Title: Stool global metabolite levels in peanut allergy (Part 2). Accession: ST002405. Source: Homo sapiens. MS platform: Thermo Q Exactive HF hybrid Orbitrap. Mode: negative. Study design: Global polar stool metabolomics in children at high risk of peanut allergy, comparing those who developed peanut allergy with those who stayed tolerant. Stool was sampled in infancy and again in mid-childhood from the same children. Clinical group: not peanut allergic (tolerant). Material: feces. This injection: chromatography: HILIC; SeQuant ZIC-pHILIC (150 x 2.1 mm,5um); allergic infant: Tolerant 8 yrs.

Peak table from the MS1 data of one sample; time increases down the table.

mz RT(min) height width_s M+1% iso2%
153.0317 4.63 1.7e5 6 - -
115.0756 4.63 1.5e5 12 - -
176.0379 4.63 1.4e5 11 - -
189.0397 4.63 1.2e5 17 - -
101.0809 4.63 9.1e4 25 - -
115.0392 4.63 8.1e4 10 - -
299.1866 4.63 6.2e4 11 - -
235.1698 4.63 6.1e4 20 - -
145.0500 4.63 5.9e4 10 - -
148.9937 4.65 1.6e5 30 - -
165.0554 4.65 1.0e5 6 - -
105.9350 4.65 9.2e4 4 - -
111.0190 4.65 7.3e4 8 - -
103.9978 4.65 6.5e4 26 - -
153.0549 4.65 5.9e4 19 - -
164.0347 4.65 5.3e4 31 - -
208.1278 4.65 5.0e4 16 - -
123.9013 4.67 1.8e5 8 - -
116.9339 4.67 1.3e5 13 - -
215.0555 4.67 1.2e5 36 - -
202.1084 4.67 9.3e4 13 - -
189.0306 4.67 8.2e4 17 - -
130.0866 4.67 8.0e4 11 - -
80.0106 4.67 7.2e4 19 - -
132.0448 4.67 6.3e4 11 - -
98.0238 4.67 6.2e4 15 - -
169.0498 4.67 5.2e4 6 - -
107.9332 4.67 5.2e4 5 - -
234.1690 4.67 5.0e4 22 - -
257.0780 4.67 4.7e4 13 - -
236.0924 4.69 1.3e5 33 - -
115.0395 4.69 8.9e4 4 - -
287.1044 4.69 6.9e4 6 - -
106.0400 4.69 6.7e4 11 - -
211.0608 4.69 6.6e4 5 - -
220.1389 4.69 6.2e4 22 - -
99.0441 4.69 6.2e4 9 - -
99.0080 4.69 5.7e4 8 - -
196.8663 4.69 5.2e4 8 - -
143.1073 4.72 1.2e5 15 - -
239.1035 4.72 9.0e4 26 - -
115.0756 4.74 1.5e5 9 - -
253.0828 4.74 8.6e4 23 - -
105.9351 4.74 7.1e4 9 - -
131.0339 4.74 6.9e4 12 - -
92.0578 4.74 6.6e4 5 - -
190.1098 4.74 4.5e4 11 - -
346.2319 4.74 4.3e4 14 - -
149.0602 4.76 1.4e5 9 - -
123.9014 4.76 1.3e5 12 - -
235.1085 4.76 1.3e5 17 - -
185.0449 4.76 9.4e4 25 - -
111.0191 4.76 9.0e4 13 - -
159.0852 4.76 6.8e4 5 - -
107.0495 4.76 6.0e4 9 - -
270.0980 4.76 4.4e4 30 - -
173.0447 4.78 3.1e5 34 - -
288.0876 4.78 2.3e5 39 16 -
121.0120 4.78 2.2e5 9 - -
125.8987 4.78 6.8e4 17 - -
380.1825 4.78 6.3e4 10 - -
183.1022 4.78 5.3e4 14 - -
128.0345 4.78 4.6e4 17 - -
242.0860 4.78 4.6e4 15 - -
113.0232 4.80 1.4e5 13 - -
201.1127 4.80 6.4e4 23 - -
127.0756 4.80 6.3e4 13 - -
304.0785 4.80 6.0e4 10 - -
269.0928 4.80 5.9e4 13 - -
126.0554 4.80 5.3e4 12 - -
170.0941 4.80 4.4e4 13 - -
166.0538 4.82 1.5e5 26 - -
115.0757 4.82 1.3e5 24 - -
106.0402 4.82 9.7e4 13 - -
85.0283 4.82 7.1e4 15 - -
259.1552 4.82 5.8e4 21 - -
287.1499 4.82 4.9e4 12 - -
191.0379 4.82 4.4e4 24 - -
173.0452 4.84 3.0e5 17 - -
120.0198 4.84 2.8e5 9 - -
188.0712 4.84 2.4e5 31 - -
144.9750 4.84 1.6e5 30 - -
286.1772 4.84 1.4e5 22 - -
129.0549 4.84 1.2e5 13 - -
141.0188 4.84 7.8e4 15 - -
213.0762 4.84 7.3e4 18 - -
245.1390 4.84 6.8e4 22 - -
116.0710 4.84 6.6e4 16 - -
226.0717 4.84 5.7e4 35 - -
323.1621 4.84 5.6e4 10 - -
197.1175 4.84 4.9e4 13 - -
240.0874 4.84 4.7e4 13 - -
84.0081 4.87 2.3e5 31 - -
152.0823 4.87 1.9e5 21 - -
302.1453 4.87 1.1e5 20 45 -
96.9687 4.87 7.9e4 10 - -
120.0157 4.87 7.9e4 15 - -
175.0610 4.87 6.4e4 18 - -
357.2145 4.87 6.0e4 7 - -
283.0827 4.87 5.8e4 12 - -
271.1661 4.87 4.9e4 12 - -
121.0121 4.89 3.1e5 10 - -
83.0128 4.89 2.7e5 15 - -
84.0080 4.89 2.2e5 58 - -
113.0237 4.89 1.5e5 18 - -
101.0237 4.89 1.4e5 28 - -
267.0988 4.89 1.1e5 21 - -
282.0620 4.89 9.4e4 17 - -
131.0342 4.89 8.6e4 17 - -
206.1230 4.89 6.9e4 22 - -
99.0077 4.89 5.0e4 8 - -
317.1145 4.89 4.3e4 13 - -
142.0502 4.89 4.3e4 7 - -
125.0093 4.91 1.8e5 6 - -
150.0969 4.91 9.5e4 20 - -
272.1618 4.91 8.3e4 22 - -
605.2986 4.91 6.5e4 20 - -
87.0079 4.91 5.9e4 7 - -
234.6289 4.91 5.6e4 12 - -
189.0402 4.91 5.5e4 19 - -
174.0228 4.91 5.5e4 11 - -
216.0332 4.91 5.4e4 25 - -
292.1306 4.91 5.2e4 11 - -
232.1189 4.91 5.0e4 8 - -
217.1077 4.91 4.7e4 13 - -
171.1024 4.94 7.5e4 18 - -
138.0553 4.94 5.8e4 7 - -
242.1067 4.94 5.5e4 16 - -
184.1096 4.96 1.0e5 15 - -
126.0317 4.96 6.9e4 16 - -
305.1244 4.96 6.5e4 21 - -
118.0582 4.98 3.2e5 5 - -
118.9926 4.98 2.0e5 24 - -
185.0454 4.98 1.1e5 13 - -
161.0450 4.98 7.2e4 15 - -
223.0721 4.98 7.1e4 16 - -
159.0290 4.98 6.8e4 4 - -
86.3635 4.98 5.5e4 9 - -
121.7864 4.98 5.1e4 6 - -
176.0382 5.00 2.0e5 20 - -
229.0713 5.00 1.5e5 9 - -
281.1142 5.00 9.8e4 17 - -
175.0604 5.00 9.8e4 25 - -
172.0606 5.00 8.5e4 10 - -
348.1663 5.00 8.2e4 8 - -
233.0665 5.00 7.7e4 23 - -
559.2245 5.00 7.5e4 13 - -
383.1555 5.00 7.4e4 10 - -
126.0554 5.00 7.1e4 7 - -
160.4259 5.00 5.7e4 7 - -
223.1084 5.02 1.8e5 47 - -
125.0602 5.02 1.7e5 13 - -
151.0506 5.02 1.4e5 16 - -
271.0822 5.02 1.4e5 29 - -
278.1034 5.02 7.6e4 22 - -
107.8794 5.02 4.7e4 9 - -
100.9845 5.04 2.2e5 25 - -
125.0593 5.04 1.5e5 13 - -
181.0611 5.04 8.1e4 38 - -
131.0704 5.07 3.0e5 5 - -
187.0603 5.07 1.3e5 8 - -
129.0550 5.07 1.2e5 5 - -
138.0552 5.07 9.9e4 9 - -
245.0663 5.07 9.6e4 18 - -
287.1037 5.07 9.4e4 7 - -
301.2021 5.07 9.1e4 15 - -
209.0561 5.07 8.9e4 13 - -
193.0533 5.07 7.7e4 21 - -
99.0440 5.07 7.4e4 14 - -
87.0640 5.07 6.8e4 9 - -
120.0197 5.09 2.9e5 17 - -
220.0609 5.09 2.0e5 32 - -
166.0536 5.09 1.8e5 18 - -
213.1237 5.09 1.2e5 5 - -
300.1350 5.09 1.1e5 9 - -
219.0871 5.09 9.7e4 7 - -
269.0665 5.09 9.3e4 9 - -
359.2073 5.09 4.7e4 7 - -
209.0925 5.11 2.6e5 37 - -
85.0285 5.11 1.4e5 23 - -
176.0382 5.11 1.4e5 6 - -
150.0960 5.11 1.4e5 15 - -
202.1273 5.11 1.3e5 10 - -
252.0879 5.11 1.1e5 10 - -
197.0922 5.11 1.1e5 12 - -
283.0819 5.11 4.7e4 10 - -
131.0338 5.11 4.5e4 14 - -
121.0286 5.13 1.5e5 11 - -
265.1192 5.13 1.3e5 13 - -
133.0499 5.13 1.3e5 6 - -
249.0978 5.13 1.1e5 10 - -
190.0171 5.13 6.1e4 26 - -
148.0686 5.13 5.3e4 29 - -
168.0115 5.15 1.2e5 6 - -
203.0554 5.18 1.4e5 15 - -
135.0442 5.20 2.5e5 14 - -
144.9749 5.20 1.6e5 33 - -
91.0542 5.20 1.5e5 12 - -
143.1067 5.20 1.4e5 25 - -
214.0716 5.20 1.2e5 10 - -
202.1078 5.20 1.1e5 12 - -
237.0875 5.20 1.1e5 27 - -
107.8763 5.20 1.1e5 12 - -
90.0514 5.20 1.0e5 14 - -
121.7832 5.20 6.3e4 14 - -
253.1303 5.20 5.7e4 29 - -
291.1438 5.22 2.1e5 17 - -
157.1225 5.22 1.8e5 9 - -
138.0553 5.22 1.7e5 17 - -
174.0221 5.22 1.5e5 13 - -
279.1347 5.22 1.4e5 21 - -
227.0557 5.22 1.2e5 12 - -
77.9385 5.22 6.0e4 17 - -
184.4731 5.22 5.7e4 13 - -
101.0417 5.22 5.4e4 9 - -
302.1716 5.24 2.6e5 25 - -
359.1248 5.24 1.9e5 11 - -
261.0880 5.24 1.2e5 24 - -
249.0876 5.24 1.2e5 8 - -
153.0660 5.24 5.6e4 37 - -
212.0018 5.24 5.5e4 24 - -
331.1190 5.24 5.4e4 21 - -
77.9412 5.24 4.9e4 14 - -
142.0321 5.24 4.8e4 13 - -
77.9020 5.24 4.6e4 18 - -
175.0967 5.26 2.9e5 23 - -
361.2235 5.26 2.5e5 6 - -
102.0633 5.26 1.9e5 31 - -
217.1076 5.26 1.6e5 36 - -
130.0865 5.26 1.2e5 16 - -
193.0500 5.26 1.2e5 17 - -
225.1352 5.26 1.1e5 19 - -
319.1299 5.26 6.4e4 22 - -
107.8752 5.26 6.2e4 18 - -
77.9403 5.26 6.1e4 20 - -
121.7810 5.26 6.0e4 11 - -
183.1016 5.26 5.7e4 13 - -
157.0611 5.26 5.7e4 18 - -
159.0617 5.26 5.0e4 16 - -
145.0498 5.26 5.0e4 6 - -
70.6952 5.26 4.7e4 10 - -
254.1029 5.26 4.7e4 9 - -
77.8682 5.26 4.5e4 32 - -
183.0325 5.26 4.3e4 9 - -
227.1395 5.28 2.4e5 13 - -
187.0604 5.28 1.6e5 6 - -
150.0967 5.28 1.5e5 6 - -
114.0551 5.28 1.4e5 6 - -
241.1442 5.28 1.4e5 12 - -
271.1550 5.28 1.0e5 38 - -
96.2220 5.28 6.7e4 18 - -
197.0449 5.28 6.6e4 35 - -
241.0715 5.28 6.1e4 19 - -
359.2076 5.28 5.8e4 13 - -
201.0763 5.28 5.5e4 74 - -
345.0976 5.28 5.0e4 29 - -
140.0708 5.28 5.0e4 35 - -
107.8777 5.28 4.8e4 7 - -
153.0294 5.31 2.0e5 12 - -
87.0746 5.31 1.6e5 22 - -
350.1720 5.34 1.5e5 9 - -
157.1229 5.34 1.4e5 20 - -
99.0442 5.34 1.2e5 18 - -
201.0400 5.34 1.1e5 10 - -
278.1147 5.34 5.8e4 11 - -
107.8794 5.34 5.5e4 13 - -
114.9351 5.34 4.8e4 25 - -
215.1032 5.36 2.1e5 31 - -
224.0559 5.36 1.9e5 18 - -
135.0446 5.36 1.7e5 31 - -
133.9907 5.36 1.5e5 10 - -
223.0721 5.36 1.3e5 13 - -
171.0289 5.36 1.3e5 6 - -
178.4425 5.36 1.1e5 10 - -
123.0269 5.38 1.3e5 19 - -
251.1035 5.38 1.3e5 45 - -
275.1038 5.38 1.2e5 18 - -
87.0635 5.38 1.1e5 11 - -
133.0500 5.38 5.6e4 14 - -
77.9452 5.38 5.2e4 7 - -
77.8342 5.38 4.5e4 31 - -
310.9421 5.38 4.4e4 10 - -
255.1599 5.41 1.6e5 15 - -
229.0823 5.41 1.5e5 12 - -
343.0964 5.41 1.1e5 9 - -
90.9702 5.41 1.0e5 13 - -
245.0601 5.41 9.6e4 9 - -
126.0553 5.41 8.3e4 7 - -
86.3658 5.41 6.9e4 11 - -
287.1501 5.41 4.5e4 29 - -
243.0872 5.41 4.4e4 25 - -
153.0299 5.43 3.0e5 18 - -
227.0670 5.43 2.2e5 22 - -
359.1248 5.43 1.7e5 12 - -
232.1382 5.43 1.3e5 7 - -
272.1615 5.43 1.0e5 35 - -
115.0754 5.43 9.7e4 7 - -
269.1143 5.43 9.1e4 7 - -
294.0983 5.43 8.3e4 9 - -
228.0330 5.43 8.1e4 11 - -
296.1137 5.43 6.5e4 27 - -
258.0478 5.43 5.1e4 6 - -
144.0660 5.45 3.0e5 10 - -
470.2294 5.45 2.6e5 22 21 -
114.0675 5.45 2.1e5 10 - -
138.0555 5.45 1.6e5 7 - -
289.1656 5.45 1.2e5 28 - -
187.0609 5.45 1.2e5 31 - -
160.4266 5.45 1.2e5 11 - -
329.1830 5.45 1.1e5 30 - -
303.0874 5.45 9.4e4 17 - -
90.9702 5.45 8.6e4 18 - -
145.0500 5.45 7.4e4 8 - -
240.0874 5.45 7.3e4 17 - -
146.0815 5.45 6.4e4 15 - -
155.0345 5.45 6.3e4 9 - -
109.0393 5.45 6.2e4 14 - -
169.7698 5.48 1.6e5 18 - -
109.0400 5.48 1.4e5 10 - -
224.1036 5.48 1.4e5 31 - -
247.1548 5.48 1.2e5 25 - -
169.0985 5.48 1.2e5 12 - -
277.1191 5.48 1.1e5 32 - -
122.0480 5.48 8.2e4 10 - -
272.0776 5.48 8.2e4 10 - -
291.0722 5.48 7.8e4 16 - -
214.1080 5.48 7.4e4 15 - -
167.0345 5.48 6.4e4 11 - -
251.0771 5.48 6.3e4 15 - -
322.1407 5.48 5.7e4 16 - -
220.0724 5.48 5.0e4 7 - -
154.0137 5.48 4.9e4 7 - -
246.1346 5.50 9.2e4 42 - -
213.0878 5.50 7.8e4 37 - -
301.1656 5.50 7.0e4 29 - -
233.0665 5.50 6.6e4 12 - -
129.0548 5.50 6.5e4 19 - -
259.0755 5.50 6.4e4 10 - -
189.0763 5.50 5.5e4 11 - -
119.0597 5.50 5.1e4 5 - -
258.1549 5.50 5.1e4 6 - -
271.2031 5.50 4.8e4 18 - -
131.0706 5.52 2.6e5 15 - -
254.1523 5.52 9.5e4 11 - -
179.0341 5.52 8.9e4 8 - -
236.0927 5.52 8.1e4 24 - -
191.0540 5.52 8.0e4 21 - -
243.1235 5.52 7.6e4 31 - -
87.0349 5.52 6.6e4 7 - -
332.1824 5.52 5.7e4 24 - -
165.0664 5.52 5.6e4 21 - -
171.1382 5.52 5.1e4 16 - -
275.0962 5.52 4.6e4 6 - -
89.0489 5.55 2.4e5 6 - -
143.1071 5.55 1.5e5 22 - -
197.0674 5.55 1.4e5 21 - -
93.0336 5.55 1.3e5 12 - -
121.9994 5.55 9.7e4 15 - -
190.0538 5.55 8.6e4 32 - -
209.0817 5.55 8.4e4 30 - -
130.0867 5.55 7.6e4 21 - -
210.0879 5.55 5.7e4 18 - -
131.0817 5.55 5.6e4 19 - -
115.0757 5.57 1.1e5 16 - -
122.0487 5.57 7.3e4 7 - -
184.1083 5.57 6.9e4 22 - -
290.0628 5.57 5.5e4 9 - -
195.0664 5.57 5.5e4 9 - -
184.1093 5.59 7.8e4 24 - -
154.0866 5.59 4.6e4 26 - -
362.0775 5.61 7.4e4 17 - -
143.0343 5.61 7.2e4 15 - -
159.0293 5.61 5.1e4 8 - -
173.0451 5.63 2.9e5 27 - -
264.0515 5.63 6.9e4 20 - -
116.0708 5.63 5.4e4 20 - -
146.4230 5.63 4.9e4 25 - -
182.0821 5.63 4.9e4 19 - -
167.0202 5.63 4.7e4 8 - -
114.5693 5.66 8.2e4 11 - -
197.0682 5.66 8.0e4 7 - -
169.7707 5.68 1.0e5 20 41 -
131.0821 5.68 7.3e4 13 - -
114.9356 5.68 6.7e4 25 - -
209.0123 5.68 5.8e4 20 - -
242.1105 5.68 5.4e4 18 - -
218.1229 5.68 4.6e4 16 - -
125.0350 5.70 2.8e5 20 - -
274.0933 5.70 2.6e5 28 - -
212.0561 5.70 1.4e5 31 - -
93.0335 5.70 1.3e5 21 - -
143.0456 5.70 1.3e5 7 - -
106.0402 5.70 6.0e4 10 - -
391.1121 5.70 5.9e4 19 - -
154.0870 5.70 5.6e4 32 - -
147.0659 5.70 5.6e4 17 - -
170.0458 5.70 4.5e4 13 - -
112.0158 5.70 4.5e4 24 - -
87.0298 5.73 3.1e5 5 - -
110.9982 5.73 2.5e5 5 - -
